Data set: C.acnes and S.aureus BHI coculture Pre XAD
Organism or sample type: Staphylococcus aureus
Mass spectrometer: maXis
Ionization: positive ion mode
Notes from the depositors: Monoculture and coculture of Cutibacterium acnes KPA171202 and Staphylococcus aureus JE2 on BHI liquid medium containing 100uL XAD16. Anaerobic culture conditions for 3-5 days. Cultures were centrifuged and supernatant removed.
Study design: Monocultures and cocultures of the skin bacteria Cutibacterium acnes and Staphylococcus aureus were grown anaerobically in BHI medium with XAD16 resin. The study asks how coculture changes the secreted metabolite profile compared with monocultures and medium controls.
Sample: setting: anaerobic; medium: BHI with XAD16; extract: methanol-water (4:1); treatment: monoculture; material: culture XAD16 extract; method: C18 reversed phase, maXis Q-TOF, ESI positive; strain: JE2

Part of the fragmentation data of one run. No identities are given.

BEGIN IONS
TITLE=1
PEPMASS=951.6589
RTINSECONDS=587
115.0753 2
128.0649 1
157.1231 2
158.1220 1
188.0998 1
189.0199 1
251.1356 1
272.1650 1
287.3157 1
291.1486 1
293.1229 1
299.2529 2
340.0883 1
370.2288 1
461.2792 1
526.2146 1
551.3235 2
669.4138 1
735.3801 1
949.3988 1
949.6480 1
951.6577 100
END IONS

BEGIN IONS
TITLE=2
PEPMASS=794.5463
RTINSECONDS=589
128.0710 3
130.0876 3
132.1003 26
134.0714 3
136.0780 2
439.2053 13
440.2048 3
495.2646 74
496.2622 26
497.2705 8
551.3254 95
552.3323 32
553.3337 6
607.3267 3
607.3896 100
608.3961 43
609.3951 10
610.3981 3
663.4521 60
664.4615 26
665.4573 10
666.4690 2
END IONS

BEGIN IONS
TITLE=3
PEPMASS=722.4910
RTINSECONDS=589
307.1157 1
363.1714 1
383.1442 2
439.2050 13
440.2056 3
441.2133 1
495.2647 68
496.2689 22
497.2747 4
551.3284 68
552.3301 24
553.3360 5
607.3903 47
608.3910 22
609.3977 4
663.4514 23
664.4558 13
665.4564 3
685.4356 100
686.4376 4
END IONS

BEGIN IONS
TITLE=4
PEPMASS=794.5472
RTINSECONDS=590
129.1010 2
130.1001 2
132.1013 23
133.1011 1
196.1022 1
381.2870 1
383.1419 1
439.2022 8
440.2050 1
495.2645 71
496.2669 24
497.2778 5
551.3279 100
552.3306 37
553.3307 8
607.3895 81
608.3955 40
609.3956 10
610.3978 2
663.4544 60
664.4542 28
665.4564 7
END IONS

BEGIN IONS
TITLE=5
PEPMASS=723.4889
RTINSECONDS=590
383.1383 1
439.2024 8
440.2064 2
495.2653 37
496.2704 14
497.2726 2
551.3276 42
552.3295 17
553.3324 3
607.3904 34
608.3933 14
609.3963 2
663.4517 18
664.4542 7
665.4514 2
685.4338 100
686.4371 24
END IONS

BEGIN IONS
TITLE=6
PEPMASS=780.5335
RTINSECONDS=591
116.0694 11
118.0873 24
118.1202 3
119.0912 4
120.0987 5
223.1343 2
229.1546 3
439.2027 19
440.2122 5
495.2680 88
496.2686 30
497.2720 5
551.3296 100
552.3313 43
553.3401 6
607.3903 87
608.3987 35
609.3991 11
663.4479 57
664.4522 25
665.4618 7
685.4476 2
END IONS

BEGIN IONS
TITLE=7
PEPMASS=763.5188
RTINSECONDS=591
97.0770 3
99.0748 3
99.0913 3
101.0709 100
102.0698 13
102.0930 15
103.1211 7
104.0718 5
203.1044 5
211.1227 3
244.1269 3
273.1683 3
376.1974 3
495.2628 8
496.2648 3
551.3267 17
552.3268 6
607.3912 10
608.3761 4
663.4584 6
664.4603 5
719.3969 3
END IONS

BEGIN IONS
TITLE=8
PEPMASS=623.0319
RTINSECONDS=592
287.9479 4
289.9436 7
290.9279 4
329.9588 4
331.9543 9
351.9601 9
353.9568 6
373.9639 4
393.9714 21
395.9686 5
413.9772 12
415.9715 14
455.9888 22
457.9839 8
475.9945 23
477.9902 39
478.9830 5
540.0052 98
541.0102 10
558.0162 32
559.0214 4
623.0310 100
END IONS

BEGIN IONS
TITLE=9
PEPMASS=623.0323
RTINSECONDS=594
287.9497 5
289.9424 6
329.9612 4
331.9556 10
351.9607 9
353.9565 5
393.9716 20
395.9671 4
413.9771 12
415.9748 14
455.9884 22
457.9860 7
475.9952 21
477.9904 36
478.9887 4
540.0078 100
541.0103 10
558.0182 28
559.0218 4
623.0333 95
END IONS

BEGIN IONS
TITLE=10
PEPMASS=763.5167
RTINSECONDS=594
97.0745 2
98.0725 5
101.0720 100
101.1089 2
102.0713 3
102.0908 13
103.0948 6
103.1207 3
104.0728 5
171.0797 2
201.1155 2
229.1534 3
338.1577 2
439.2069 2
495.2687 17
496.2758 6
551.3268 11
607.3874 10
608.3934 6
609.3978 2
663.4586 10
664.4737 2
END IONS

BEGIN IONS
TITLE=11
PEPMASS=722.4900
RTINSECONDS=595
363.1702 1
383.1380 3
439.2030 19
440.2034 4
495.2640 93
496.2668 32
497.2714 5
551.3262 100
552.3287 36
553.3339 6
607.3876 74
608.3915 32
609.3945 6
663.4507 37
664.4532 14
665.4576 4
685.4319 94
686.4363 6
703.4358 1
END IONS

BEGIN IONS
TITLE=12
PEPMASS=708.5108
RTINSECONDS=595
197.1292 6
213.1642 4
244.1272 34
245.1150 4
245.1332 8
366.2076 10
428.2079 4
439.2016 44
440.2043 6
465.2900 4
495.2684 100
496.2703 30
497.2848 5
551.3271 82
552.3317 45
553.3353 4
607.3939 90
608.3925 26
609.3989 14
663.4554 62
664.4592 19
705.5029 9
END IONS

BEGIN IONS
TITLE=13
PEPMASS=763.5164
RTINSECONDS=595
97.0772 3
98.0734 10
101.0712 100
102.0901 21
103.0975 3
103.1294 3
104.0719 4
132.9891 2
235.1097 3
244.0932 2
244.1281 3
267.1152 2
495.2662 20
496.2769 8
551.3273 14
552.3408 3
553.3379 3
607.3860 12
608.3942 6
611.3895 2
663.4556 8
664.4533 4
END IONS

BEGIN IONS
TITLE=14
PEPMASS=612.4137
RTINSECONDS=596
117.0939 11
133.0841 6
137.0856 7
143.0721 7
166.0926 6
173.1673 6
174.1021 6
175.1301 21
186.1242 6
187.0643 6
231.0896 6
289.1331 6
291.0655 6
339.2073 6
371.2249 8
381.1897 6
389.2425 16
429.2735 8
564.3637 9
593.5422 10
610.3737 7
612.4102 100
END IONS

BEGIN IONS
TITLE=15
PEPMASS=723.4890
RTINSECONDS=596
383.1380 1
439.2023 11
440.2058 4
495.2645 63
496.2680 21
497.2727 4
551.3285 61
552.3314 23
553.3357 4
607.3912 51
608.3954 19
609.3976 4
663.4556 25
664.4586 10
665.4637 2
685.4354 100
686.4393 25
END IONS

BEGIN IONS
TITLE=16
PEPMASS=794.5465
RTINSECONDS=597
129.1032 2
130.0875 2
132.1031 16
133.1075 1
136.0630 3
383.1326 1
439.2031 9
440.2073 2
495.2649 71
496.2706 22
497.2712 2
551.3268 100
552.3308 32
553.3344 6
554.3274 1
607.3893 97
608.3949 39
609.3968 6
663.4530 60
664.4565 28
665.4636 6
END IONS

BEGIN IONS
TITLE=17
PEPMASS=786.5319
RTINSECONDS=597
105.0663 2
122.0921 2
123.0571 1
123.0890 3
124.0858 100
125.0821 33
126.0765 3
127.0851 1
439.2039 2
495.2627 12
496.2701 5
497.2664 1
551.3278 12
552.3366 6
552.3899 2
553.3293 2
607.3962 9
608.3927 4
609.4022 2
663.4455 7
664.4301 2
664.4686 3
END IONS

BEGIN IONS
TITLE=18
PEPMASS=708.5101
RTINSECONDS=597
131.0524 4
155.1264 3
244.1294 25
245.1359 6
263.1325 4
339.3013 3
366.1859 4
439.1970 17
440.2001 8
495.2632 93
496.2640 42
497.2660 5
551.3258 100
552.3272 38
553.3295 7
607.3841 78
608.3889 40
609.3824 9
663.4524 65
664.4543 26
665.4481 6
705.5089 5
END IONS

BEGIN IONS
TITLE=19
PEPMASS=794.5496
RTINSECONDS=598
129.1033 2
130.0882 3
132.1022 18
133.1070 1
134.0705 1
136.0605 2
383.1462 2
439.2008 10
440.2048 3
495.2639 73
496.2667 22
497.2786 2
551.3256 100
552.3292 31
553.3345 5
607.3898 84
608.3918 38
609.3973 8
610.3979 1
663.4500 57
664.4560 24
665.4575 6
END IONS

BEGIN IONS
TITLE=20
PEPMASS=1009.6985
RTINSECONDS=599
132.0973 2
157.1213 8
158.1279 3
344.2169 2
347.1346 3
347.1823 2
566.2350 3
686.4564 2
1009.6914 100
END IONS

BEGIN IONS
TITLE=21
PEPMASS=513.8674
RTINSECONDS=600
100.0830 23
109.1028 25
123.1192 24
151.1194 22
157.1252 100
169.1194 26
177.1218 23
215.1632 48
221.0844 26
229.1637 24
233.1694 28
237.0370 31
255.1568 34
295.1935 36
331.2129 26
348.1959 26
353.2281 36
371.2392 33
411.2690 23
429.2821 60
469.3184 27
474.0294 23
END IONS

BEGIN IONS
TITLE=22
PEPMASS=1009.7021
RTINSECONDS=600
115.0708 2
157.1231 5
234.1895 2
253.1046 2
347.1808 2
552.3436 2
1009.7065 100
END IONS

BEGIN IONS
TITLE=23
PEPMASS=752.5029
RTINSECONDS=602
132.1037 8
179.1140 3
352.1269 4
418.2140 3
439.2064 16
441.2045 6
495.2696 78
496.2667 26
545.3120 4
551.3268 100
552.3342 45
553.3552 5
554.3293 4
607.3915 67
608.3983 27
609.3949 4
663.4551 51
664.4523 15
665.4588 10
685.4330 18
686.4279 9
687.4545 4
END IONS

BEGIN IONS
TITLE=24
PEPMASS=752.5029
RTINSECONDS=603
111.0568 4
233.0878 4
233.1302 4
383.1405 7
439.1989 10
440.2015 11
495.2635 93
496.2664 33
497.2681 5
551.3246 100
552.3318 27
553.3427 9
554.3243 5
607.3892 90
608.4005 33
609.3922 5
663.4515 53
664.4495 24
665.4633 4
685.4384 20
686.4186 9
687.4501 5
END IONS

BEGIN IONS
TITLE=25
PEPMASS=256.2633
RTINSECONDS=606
102.0904 11
105.0479 3
107.0873 4
109.1063 5
112.0796 4
130.1199 5
155.0694 7
158.1511 4
182.1237 4
189.0634 5
189.0887 4
204.9949 5
210.1176 7
211.1173 5
212.1288 15
213.0651 4
214.1100 3
214.2145 4
215.2178 4
229.0658 6
254.1447 4
256.2651 100
END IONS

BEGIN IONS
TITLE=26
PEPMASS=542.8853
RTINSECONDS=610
115.0730 12
119.0910 22
157.1244 100
158.1212 11
159.1351 12
197.1188 14
215.1618 64
216.1695 20
229.1573 11
233.1796 11
256.2651 23
273.2127 14
295.1867 17
353.2269 15
371.2398 24
372.2489 16
389.2532 12
429.2825 42
487.3332 24
506.3451 14
540.5358 31
541.2939 11
END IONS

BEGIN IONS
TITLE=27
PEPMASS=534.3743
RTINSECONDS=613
99.0831 5
115.0757 6
117.0954 6
157.1222 100
158.1255 9
215.1657 11
233.1715 11
281.2895 10
282.2769 35
295.1896 12
299.3075 11
306.2284 5
327.3418 5
353.2262 11
371.2393 14
372.2385 8
429.2838 14
430.2895 5
463.1504 4
487.3254 12
532.4320 4
532.4960 5
END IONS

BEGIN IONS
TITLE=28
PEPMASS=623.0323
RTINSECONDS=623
269.9365 5
289.9425 6
291.9389 4
329.9579 5
331.9540 11
333.9466 4
351.9584 9
353.9529 4
373.9641 4
393.9706 23
413.9763 14
415.9715 13
455.9868 19
457.9837 6
475.9927 23
477.9888 42
478.9909 5
540.0059 99
541.0089 14
558.0161 36
559.0189 4
623.0319 100
END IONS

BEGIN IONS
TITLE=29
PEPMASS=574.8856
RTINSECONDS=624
157.1265 9
183.1647 3
215.1647 8
229.1613 5
255.1651 3
273.2066 4
295.1884 4
326.2047 3
353.2351 4
371.2398 4
372.2473 3
411.2628 3
429.2857 6
430.2829 6
447.2925 4
505.3257 3
563.3810 4
572.0362 4
573.1758 3
573.2640 4
573.3832 5
574.8892 100
END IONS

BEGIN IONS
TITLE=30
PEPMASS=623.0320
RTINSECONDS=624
269.9378 4
287.9474 4
289.9442 5
290.9288 4
291.9392 5
331.9540 10
351.9586 7
353.9589 6
373.9638 5
393.9710 21
395.9662 4
413.9764 17
415.9732 12
455.9872 20
457.9852 6
475.9931 21
477.9886 35
478.9870 5
540.0063 100
541.0131 11
558.0167 33
623.0330 82
END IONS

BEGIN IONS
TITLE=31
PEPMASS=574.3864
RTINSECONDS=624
99.0826 1
157.1228 14
158.1215 1
215.1682 4
216.1693 1
229.1517 2
233.1794 1
295.1832 2
331.2112 1
331.2456 2
355.1154 1
371.2449 4
425.3317 1
429.2830 2
527.3586 2
545.3606 2
563.3718 1
571.3889 1
572.0232 2
574.3882 100
END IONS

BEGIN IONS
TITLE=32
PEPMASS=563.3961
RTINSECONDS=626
115.0749 25
157.1221 100
215.1672 36
233.1752 12
255.1584 11
281.2979 15
282.2788 63
283.2827 12
295.1915 16
299.3034 20
309.3266 29
310.3118 58
327.3334 24
353.2307 19
371.2401 17
411.2707 13
429.2846 24
430.2834 13
487.3242 16
560.4244 12
560.5235 70
561.5223 19
END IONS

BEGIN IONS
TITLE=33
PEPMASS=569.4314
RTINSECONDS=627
115.0733 28
117.0903 16
157.1221 100
175.1313 19
215.1652 26
233.1752 16
273.2050 10
282.3031 15
283.2798 18
284.2960 21
295.1887 20
311.2946 12
312.3122 8
328.3318 9
353.2269 16
371.2409 17
411.2668 18
429.2860 27
469.3124 8
487.3302 15
527.3497 8
545.3710 12
END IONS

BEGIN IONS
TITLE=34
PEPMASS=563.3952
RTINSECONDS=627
99.0782 8
157.1213 48
215.1639 13
233.1757 9
281.2939 20
282.2794 61
283.2863 11
299.3070 15
309.3287 11
310.3115 40
311.3084 9
327.3402 16
353.2289 8
371.2422 18
411.2736 9
429.2798 18
469.3103 9
487.3215 6
527.3578 8
559.5064 7
560.5186 100
561.5229 36
END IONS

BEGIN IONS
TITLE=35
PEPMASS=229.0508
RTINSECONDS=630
97.0673 3
107.0636 7
114.0916 4
124.0849 6
140.0555 3
140.1115 4
148.0863 30
149.0715 3
172.0847 3
181.0709 3
181.0952 8
181.1692 3
183.0919 100
184.0929 7
189.0726 3
189.1127 3
190.0933 4
203.1005 5
214.0985 3
END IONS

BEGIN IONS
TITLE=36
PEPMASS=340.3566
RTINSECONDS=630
100.0702 4
102.0873 5
121.0952 4
124.0403 3
133.0975 4
144.1375 6
165.1225 3
183.0889 6
193.0538 4
193.0950 7
199.0981 4
200.1996 4
212.1065 4
221.0542 4
228.2337 7
233.2213 4
255.1524 5
282.1220 5
298.3061 4
311.0432 4
338.2839 22
340.3568 100
END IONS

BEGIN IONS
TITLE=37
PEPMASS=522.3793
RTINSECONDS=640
109.1050 7
132.1010 11
149.0226 100
150.0278 7
164.0938 5
167.0332 15
205.0867 5
211.1780 6
225.1238 5
232.1133 6
259.0764 5
277.1452 6
279.0819 5
293.1109 15
296.0668 6
307.0182 5
332.1539 6
359.0905 6
387.2107 6
481.2779 5
520.3564 5
520.3899 5
END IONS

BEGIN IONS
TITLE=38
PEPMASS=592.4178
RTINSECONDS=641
132.1026 12
145.1268 7
157.1234 100
158.1246 10
215.1625 30
233.1769 9
295.1909 20
309.3293 11
310.3126 44
327.3356 17
328.3379 13
353.2268 16
354.2392 9
371.2421 29
381.2878 8
411.2747 10
429.2831 17
487.3302 14
527.3456 8
535.2845 8
545.3603 12
589.5502 9
END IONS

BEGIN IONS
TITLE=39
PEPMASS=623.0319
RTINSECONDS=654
269.9373 4
289.9414 5
291.9376 5
329.9562 5
331.9534 9
351.9612 8
353.9531 5
373.9609 4
393.9716 23
395.9619 6
413.9741 13
415.9739 14
455.9852 18
457.9865 9
475.9927 24
477.9879 37
478.9867 4
540.0048 100
541.0060 10
558.0165 30
559.0164 4
623.0299 85
END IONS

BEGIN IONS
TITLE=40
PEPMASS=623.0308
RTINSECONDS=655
269.9379 4
287.9451 6
289.9423 9
290.9268 5
329.9586 5
331.9535 11
351.9601 9
353.9531 6
373.9650 5
391.9777 5
393.9699 23
395.9655 5
413.9755 20
415.9743 14
455.9861 25
457.9883 7
475.9935 20
477.9897 48
540.0059 100
541.0078 10
558.0162 32
623.0325 82
END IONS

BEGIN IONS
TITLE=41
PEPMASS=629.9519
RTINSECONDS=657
115.0771 8
117.0930 7
157.1228 100
158.1250 14
175.1337 17
177.1185 12
206.1395 16
215.1644 47
233.1724 26
273.1670 8
273.2049 11
295.1836 9
331.2399 7
353.2289 11
371.2415 19
411.2792 7
429.2780 16
469.3143 9
487.3180 11
545.3637 7
585.4050 7
603.4102 7
END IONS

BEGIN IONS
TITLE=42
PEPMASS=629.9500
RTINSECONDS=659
99.0834 10
115.0752 9
117.0903 8
157.1228 100
175.1352 6
177.1163 12
206.1388 15
215.1651 26
216.1695 6
233.1765 13
273.2059 10
295.1890 7
313.1961 9
353.2224 13
371.2390 16
429.2760 18
447.2976 5
469.3134 11
487.3212 9
505.3309 5
545.3654 7
585.3859 6
END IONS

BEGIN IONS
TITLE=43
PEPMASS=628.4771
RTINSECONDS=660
99.0802 7
115.0746 15
117.0908 13
157.1217 100
158.1252 12
175.1341 16
206.1385 11
215.1644 34
216.1691 7
233.1742 21
255.1543 9
273.2038 11
331.2500 5
353.2302 11
371.2415 21
389.2516 5
411.2728 6
429.2818 17
430.2823 4
487.3259 13
545.3655 7
621.4227 5
END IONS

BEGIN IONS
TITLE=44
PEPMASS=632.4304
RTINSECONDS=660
115.0753 1
157.1230 6
158.1270 1
177.1190 1
206.1403 1
215.1653 1
235.1616 1
273.2051 1
371.2434 1
429.2805 2
469.3242 1
487.3233 1
505.3323 1
632.4296 100
END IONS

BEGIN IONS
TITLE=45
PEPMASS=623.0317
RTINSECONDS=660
157.1237 6
287.9472 5
289.9447 6
309.9505 5
331.9551 12
333.9508 6
351.9600 15
353.9526 7
393.9699 28
395.9647 5
413.9749 11
415.9751 13
455.9887 20
457.9856 8
475.9946 22
477.9898 43
478.9842 5
540.0048 97
541.0091 11
558.0162 30
559.0178 5
623.0309 100
END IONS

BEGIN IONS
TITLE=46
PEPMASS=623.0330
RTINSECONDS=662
157.1245 9
287.9438 11
289.9412 6
291.9363 8
311.9487 5
329.9682 5
331.9551 13
349.9575 6
351.9596 8
353.9583 7
393.9702 23
413.9789 14
415.9760 18
416.9555 6
455.9883 18
475.9973 22
477.9888 31
478.9899 7
540.0069 100
541.0234 9
558.0157 21
623.0341 83
END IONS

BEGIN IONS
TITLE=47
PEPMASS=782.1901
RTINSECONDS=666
223.0623 16
226.0424 24
227.0375 19
281.0550 13
285.0089 17
299.0744 12
300.0587 22
301.0579 19
302.0612 11
303.0216 12
355.0739 34
356.0681 40
357.0685 66
358.0776 14
359.0237 36
360.0327 27
361.0271 15
371.0949 21
372.0996 12
373.1064 10
432.0991 15
782.1927 100
END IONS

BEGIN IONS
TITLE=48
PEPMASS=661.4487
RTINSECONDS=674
115.0756 18
157.1240 56
215.1648 43
217.1448 7
233.1814 9
234.0210 6
267.1240 7
273.2023 11
277.2163 9
308.1140 6
353.2324 11
371.2437 10
429.2748 6
430.2902 7
545.3596 9
585.3873 7
607.3892 9
658.2746 7
659.4695 6
659.5386 7
659.6108 8
661.4484 100
END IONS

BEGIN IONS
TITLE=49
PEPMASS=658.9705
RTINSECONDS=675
99.0828 16
101.0968 11
115.0774 12
117.0897 8
157.1210 100
159.1276 10
175.1274 12
215.1651 37
216.1657 8
233.1787 14
273.2023 12
295.1846 9
322.1817 8
353.2255 13
371.2331 17
411.2715 7
419.2614 9
429.2809 7
430.3018 9
447.3048 11
469.3268 8
527.3505 8
END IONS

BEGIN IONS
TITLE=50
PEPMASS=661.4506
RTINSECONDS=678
115.0818 1
117.0972 1
157.1239 6
158.1176 1
159.1362 1
175.1311 1
177.1223 1
206.1400 1
215.1632 2
216.1649 1
235.1618 1
273.2040 1
331.2432 1
353.2264 1
371.2472 1
411.2714 1
429.2846 2
487.3333 1
659.4833 1
661.4490 100
END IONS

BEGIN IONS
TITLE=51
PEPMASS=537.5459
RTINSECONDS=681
123.1186 6
132.0983 9
143.1235 6
179.0831 6
196.0841 6
202.1799 6
243.0632 7
254.2480 13
256.2521 8
269.0258 6
277.0795 6
281.2922 18
282.2734 100
283.2815 42
299.2969 12
309.1597 9
329.2948 6
332.0885 6
336.1483 7
421.2320 6
477.2318 6
499.2680 6
END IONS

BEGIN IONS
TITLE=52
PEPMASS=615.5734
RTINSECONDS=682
157.0631 4
313.2228 4
329.2366 15
330.2444 7
361.1613 5
373.1308 4
469.3469 4
559.5160 5
615.5736 100
END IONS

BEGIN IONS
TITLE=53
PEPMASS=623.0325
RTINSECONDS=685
289.9447 15
331.9437 14
351.9604 12
352.9422 7
353.9572 9
373.9638 8
393.9743 31
413.9669 18
415.9705 19
455.9838 29
456.9832 7
457.9733 8
475.9855 28
477.9835 41
479.0053 8
493.9933 8
539.9236 7
539.9975 100
541.0019 8
558.0088 25
559.0135 7
623.0273 88
END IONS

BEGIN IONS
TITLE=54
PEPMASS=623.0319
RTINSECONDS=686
287.9460 6
292.9229 7
331.9524 15
333.9455 7
351.9527 9
353.9570 8
373.9656 5
391.9719 5
393.9697 31
395.9620 7
413.9810 15
415.9755 12
416.9543 5
455.9896 20
457.9853 11
475.9953 27
477.9906 38
478.9918 6
540.0081 100
541.0091 16
558.0172 37
623.0308 87
END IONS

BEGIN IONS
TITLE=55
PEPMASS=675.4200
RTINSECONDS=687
137.1344 5
190.0496 4
209.0828 4
210.0718 4
222.0886 4
285.0950 5
310.1297 5
333.2346 5
673.5244 7
675.4194 100
END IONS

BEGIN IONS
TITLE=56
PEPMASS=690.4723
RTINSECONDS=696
99.0798 4
115.0749 8
123.0865 3
157.1243 25
158.1270 3
169.0487 3
207.1395 3
215.1615 9
233.1711 3
235.1591 3
353.2364 4
371.2360 5
373.2698 3
411.2704 4
429.2903 9
487.3192 3
545.3679 3
621.4246 2
643.4304 3
679.4496 2
688.4777 3
690.4673 100
END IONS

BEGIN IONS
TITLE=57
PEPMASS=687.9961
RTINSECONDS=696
99.0834 9
115.0744 13
157.1233 100
175.1368 12
177.1183 9
193.1393 7
206.1382 7
215.1630 23
216.1715 8
220.1548 7
229.1536 9
233.1732 11
235.1572 10
273.2101 18
291.2107 9
353.2374 7
371.2430 11
411.2688 12
429.2810 25
585.4130 7
685.4395 34
686.4493 15
END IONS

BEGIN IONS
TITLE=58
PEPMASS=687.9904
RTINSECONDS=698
95.0878 7
99.0844 6
157.1228 100
158.1275 13
175.1320 16
206.1371 9
215.1658 37
216.1754 9
233.1765 32
273.2089 12
283.1232 7
293.2041 6
295.1866 7
353.2351 8
371.2525 10
372.2468 7
411.2696 6
429.2799 14
487.3277 20
603.4086 7
685.4423 24
686.4424 21
END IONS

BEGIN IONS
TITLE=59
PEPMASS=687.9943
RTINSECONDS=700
97.0665 11
117.0942 9
157.1238 100
158.1249 19
177.1193 9
206.1411 13
215.1631 42
216.1679 12
233.1701 28
235.1627 17
273.2059 17
295.1857 7
331.2415 9
353.2357 9
371.2415 17
372.2418 10
411.2704 15
429.2810 18
469.3177 8
527.3558 8
685.4322 28
686.4335 19
END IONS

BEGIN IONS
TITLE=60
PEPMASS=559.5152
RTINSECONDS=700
119.0872 4
200.0609 6
212.9866 4
227.0851 4
227.1285 5
315.1702 5
343.1296 4
370.1113 4
513.4212 4
559.5199 100
END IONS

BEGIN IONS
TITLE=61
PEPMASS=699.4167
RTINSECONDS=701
132.0950 6
132.9868 6
135.0794 6
209.1644 5
383.1472 5
623.3857 8
633.0306 5
697.2825 5
699.4114 100
END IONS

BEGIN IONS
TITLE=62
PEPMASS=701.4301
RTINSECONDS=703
120.0818 4
124.0852 5
125.0583 4
139.1140 6
140.0744 4
146.0877 5
158.9847 4
181.0871 4
226.1269 5
281.1179 4
409.2474 5
437.2188 5
698.2815 4
699.4153 16
701.4303 100
END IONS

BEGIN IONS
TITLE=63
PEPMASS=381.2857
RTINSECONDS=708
112.0755 15
126.0898 28
157.1372 12
178.0890 24
180.1008 21
209.0768 9
225.1597 14
234.1140 42
235.1171 7
236.1246 17
261.1490 7
263.1463 11
263.1711 14
279.1686 16
291.1707 82
292.1727 10
295.2014 8
336.1386 8
336.2260 100
337.2325 13
379.1771 11
381.2849 92
END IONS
